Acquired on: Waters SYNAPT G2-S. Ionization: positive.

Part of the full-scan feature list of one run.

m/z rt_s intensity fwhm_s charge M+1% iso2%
383.131 199 2.3e4 17 - - -
332.243 203 3.7e4 15 - - -
462.232 203 2.4e4 15 1 23 -
221.079 203 2.3e4 12 1 13 -
411.198 203 1.6e4 15 - - -
203.070 203 1.2e4 15 - - -
181.086 203 8.4e3 29 - - -
237.044 203 7.3e3 20 - - -
135.081 203 5.8e3 15 - - -
316.212 203 5.7e3 15 - - -
271.165 203 5.1e3 12 - - -
269.136 203 4.5e3 15 - - -
243.061 203 4.4e3 20 - - -
239.126 203 4.4e3 20 - - -
425.142 207 1.5e4 17 1 19 -
367.136 207 1.1e4 17 1 19 -
330.136 207 9.2e3 34 - - -
547.198 207 5.1e3 20 - - -
354.191 207 4.7e3 17 - - -
170.060 210 3.4e5 12 - - -
302.196 210 5.8e4 12 - - -
225.110 210 2.3e4 15 - - -
328.211 210 2.1e4 15 - - -
115.055 210 1.3e4 15 - - -
305.185 210 1.1e4 29 1 24 -
471.219 210 1.1e4 15 1 21 -
199.021 210 5.1e3 15 - - -
309.167 210 4.1e3 20 - - -
483.147 215 2.3e5 13 1 19 -
267.122 215 5.6e4 17 - - -
307.115 215 3.0e4 13 - - -
469.178 215 1.4e4 17 - - -
249.112 215 1.4e4 17 - - -
326.197 215 1.3e4 17 - - -
165.055 215 9.6e3 20 - - -
231.101 215 9.2e3 17 - - -
149.097 215 6.0e3 17 - - -
203.107 215 6.0e3 24 - - -
189.091 215 5.8e3 17 - - -
507.240 215 5.4e3 20 - - -
221.117 215 4.2e3 20 - - -
447.197 215 4.0e3 29 - - -
383.131 219 2.0e5 17 1 15 -
481.131 219 2.6e4 20 1 20 -
130.066 219 2.1e4 13 - - -
207.100 219 2.0e4 13 - - -
473.199 219 1.3e4 17 1 24 -
497.126 219 7.5e3 29 - - -
167.107 219 4.6e3 17 - - -
223.096 219 4.2e3 17 - - -
121.102 219 4.0e3 17 - - -
131.050 224 1.7e5 22 - - -
103.055 224 9.5e4 17 - - -
354.227 224 2.2e4 22 - - -
301.162 224 1.7e4 17 - - -
449.141 224 1.6e4 17 - - -
118.066 224 1.1e4 17 - - -
425.143 224 8.4e3 20 - - -
313.161 224 6.2e3 17 - - -
263.089 224 5.3e3 17 - - -
253.141 224 4.1e3 17 - - -
217.032 227 1.1e4 17 - - -
425.177 227 7.7e3 13 - - -
473.239 227 7.6e3 24 - - -
423.126 232 6.1e3 29 1 19 -
358.223 232 4.6e3 15 - - -
351.141 236 8.9e3 17 - - -
399.162 236 6.4e3 25 - - -
471.183 236 4.5e3 20 - - -
274.201 239 5.4e4 32 - - -
509.161 239 5.4e4 12 - - -
331.172 239 1.4e4 20 - - -
451.193 239 9.5e3 15 - - -
161.060 239 9.2e3 20 - - -
333.130 239 8.9e3 34 - - -
454.207 239 4.9e3 15 - - -
409.147 244 1.4e4 17 1 26 -
265.105 244 1.2e4 17 1 14 -
233.116 244 4.5e3 17 - - -
369.152 247 1.3e6 12 1 15 3
731.278 247 1.3e5 32 - - -
311.148 247 6.4e4 12 1 17 -
385.122 247 2.8e4 24 - - -
328.211 247 1.8e4 17 - - -
265.143 247 1.7e4 12 - - -
107.086 247 1.4e4 12 - - -
153.128 247 1.1e4 17 - - -
400.081 247 8.2e3 24 - - -
267.121 247 7.2e3 25 - - -
217.032 247 6.5e3 25 - - -
479.187 247 5.0e3 22 - - -
293.147 252 1.9e6 20 1 12 1
271.165 252 5.5e5 13 1 12 -
130.050 252 1.1e5 13 - - -
147.077 252 5.2e4 13 - - -
129.066 252 4.9e4 13 - - -
125.097 252 3.7e4 13 - - -
733.283 252 1.0e4 32 - - -
759.277 252 6.0e3 41 - - -
169.059 252 5.5e3 20 - - -
429.172 256 2.2e5 17 1 16 -
130.066 256 4.4e4 13 - - -
509.162 256 3.6e4 16 - - -
315.129 256 2.0e4 13 - - -
253.154 256 1.4e4 33 - - -
354.227 256 1.1e4 25 - - -
445.140 256 1.1e4 20 - - -
371.167 256 1.0e4 41 - - -
290.138 256 1.0e4 24 - - -
221.076 256 1.0e4 37 - - -
305.185 256 8.0e3 17 - - -
355.172 256 7.6e3 29 - - -
149.133 256 5.4e3 20 - - -
449.141 256 5.0e3 17 - - -
451.154 256 4.5e3 17 - - -
286.201 261 1.9e4 16 1 19 -
253.141 261 9.9e3 16 - - -
223.073 261 8.4e3 16 2 24 -
407.131 261 4.9e3 16 - - -
203.070 261 4.8e3 16 - - -
369.152 264 1.6e6 17 1 15 -
193.062 264 4.2e4 17 2 19 -
385.120 264 3.8e4 17 - - -
193.120 264 2.9e4 17 - - -
135.117 264 2.4e4 17 - - -
391.133 264 2.4e4 17 1 17 -
328.211 264 2.2e4 17 1 19 -
265.143 264 2.1e4 17 - - -
275.126 264 2.1e4 17 - - -
153.128 264 1.8e4 17 - - -
184.057 264 1.7e4 17 2 21 -
737.294 264 1.4e4 41 - - -
272.073 264 1.3e4 20 - - -
247.133 264 1.3e4 25 - - -
283.154 264 1.1e4 25 - - -
281.078 264 7.8e3 16 - - -
431.123 264 7.3e3 17 - - -
791.298 264 7.1e3 24 - - -
753.258 264 6.1e3 25 - - -
445.147 264 6.1e3 42 - - -
231.138 264 5.9e3 29 - - -
301.162 264 5.8e3 20 - - -
147.117 264 4.8e3 20 - - -
172.976 264 4.6e3 17 - - -
379.099 268 6.0e3 20 - - -
235.133 273 6.3e3 20 - - -
297.167 273 4.0e3 17 - - -
330.227 276 2.0e5 13 - - -
291.120 276 4.8e3 17 - - -
452.191 281 5.5e4 13 - - -
473.239 281 4.8e4 21 1 25 -
305.185 281 9.5e3 17 - - -
457.203 281 6.9e3 24 - - -
413.141 281 5.1e3 17 - - -
249.073 284 3.4e4 33 - - -
121.065 284 9.2e3 28 - - -
537.230 284 4.5e3 17 - - -
286.202 289 4.6e6 12 1 16 -
308.183 289 2.6e4 12 - - -
144.102 289 7.5e3 15 - - -
125.097 289 5.6e3 15 - - -
249.110 293 2.2e4 25 - - -
303.086 293 1.6e4 12 - - -
501.099 293 6.9e3 25 - - -
449.177 293 5.7e3 17 - - -
383.131 293 4.9e3 17 - - -
267.120 296 6.8e4 15 1 12 -
180.102 296 1.4e4 12 1 10 -
283.085 296 7.6e3 15 - - -
424.189 296 7.4e3 20 - - -
209.117 296 5.3e3 12 - - -
473.239 301 2.1e4 12 - - -
429.173 301 9.8e3 17 - - -
199.022 305 8.4e3 17 - - -
344.150 305 5.5e3 28 - - -
407.131 305 5.4e3 17 - - -
407.163 309 9.8e3 20 - - -
463.157 313 1.6e5 13 - - -
151.076 313 2.7e4 13 - - -
297.167 313 1.0e4 20 1 12 -
247.133 313 9.5e3 17 - - -
265.143 313 7.9e3 20 - - -
497.141 318 3.2e4 15 1 25 -
281.117 318 9.5e3 20 - - -
409.146 318 8.6e3 37 1 29 -
299.128 318 7.3e3 25 - - -
223.095 318 4.7e3 15 - - -
170.061 321 2.2e4 20 - - -
411.162 321 7.0e3 20 - - -
401.178 321 4.8e3 20 - - -
227.128 325 6.7e3 12 - - -
286.201 329 1.8e5 12 1 14 -
371.167 329 3.9e4 13 - - -
308.185 329 1.0e4 20 - - -
345.187 329 9.3e3 28 - - -
267.120 329 8.8e3 20 - - -
247.096 329 4.6e3 33 - - -
249.110 329 4.4e3 17 - - -
488.188 333 1.5e5 17 - - -
452.191 333 3.0e4 22 - - -
